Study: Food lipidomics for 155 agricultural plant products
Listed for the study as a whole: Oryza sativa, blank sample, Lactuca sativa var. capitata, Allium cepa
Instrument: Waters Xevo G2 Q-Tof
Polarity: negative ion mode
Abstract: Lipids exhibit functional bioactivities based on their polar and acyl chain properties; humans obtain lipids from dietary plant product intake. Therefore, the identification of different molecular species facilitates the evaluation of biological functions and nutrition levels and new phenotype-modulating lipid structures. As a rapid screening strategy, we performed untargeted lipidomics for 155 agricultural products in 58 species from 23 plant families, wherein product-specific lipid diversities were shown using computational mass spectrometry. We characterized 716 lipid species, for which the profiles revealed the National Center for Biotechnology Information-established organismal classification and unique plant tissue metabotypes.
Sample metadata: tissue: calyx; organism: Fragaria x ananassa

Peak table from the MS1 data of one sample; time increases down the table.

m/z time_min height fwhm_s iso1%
983.593 3.71 1.4e4 6 69
794.516 3.71 2.1e3 5 -
841.454 3.73 7.8e2 8 -
1519.011 3.75 2.4e3 7 -
858.547 3.75 8.2e2 10 -
819.525 3.77 4.0e5 5 52
759.543 3.77 1.1e4 5 34
836.516 3.77 8.9e3 6 48
773.521 3.77 8.7e3 8 52
601.432 3.77 7.9e3 6 47
277.217 3.77 5.8e3 5 -
810.504 3.77 1.8e3 6 -
714.543 3.77 1.4e3 5 -
811.497 3.77 1.4e3 12 -
872.522 3.77 9.3e2 5 -
158.977 3.77 7.2e2 11 -
745.502 3.81 2.4e4 7 46
824.543 3.81 1.5e4 9 50
1520.027 3.81 6.1e3 7 -
369.336 3.81 3.4e3 7 -
1523.039 3.81 1.1e3 6 -
843.531 3.84 6.4e3 6 -
859.537 3.84 5.1e3 7 50
1492.016 3.84 1.0e3 9 -
765.515 3.84 7.9e2 6 -
959.592 3.87 5.8e4 7 56
913.588 3.87 7.5e3 5 51
769.501 3.87 7.4e2 15 -
974.609 3.87 7.4e2 5 -
719.485 3.89 5.6e3 5 43
949.560 3.89 2.3e3 3 62
795.524 3.91 2.0e3 5 56
423.382 3.91 8.4e2 5 -
985.608 3.93 7.1e3 5 65
835.534 3.93 3.0e3 5 -
784.510 3.93 2.0e3 6 -
800.543 3.96 3.8e4 8 51
721.501 3.96 1.9e4 6 40
771.518 3.96 1.4e3 8 -
759.519 3.96 7.2e2 7 -
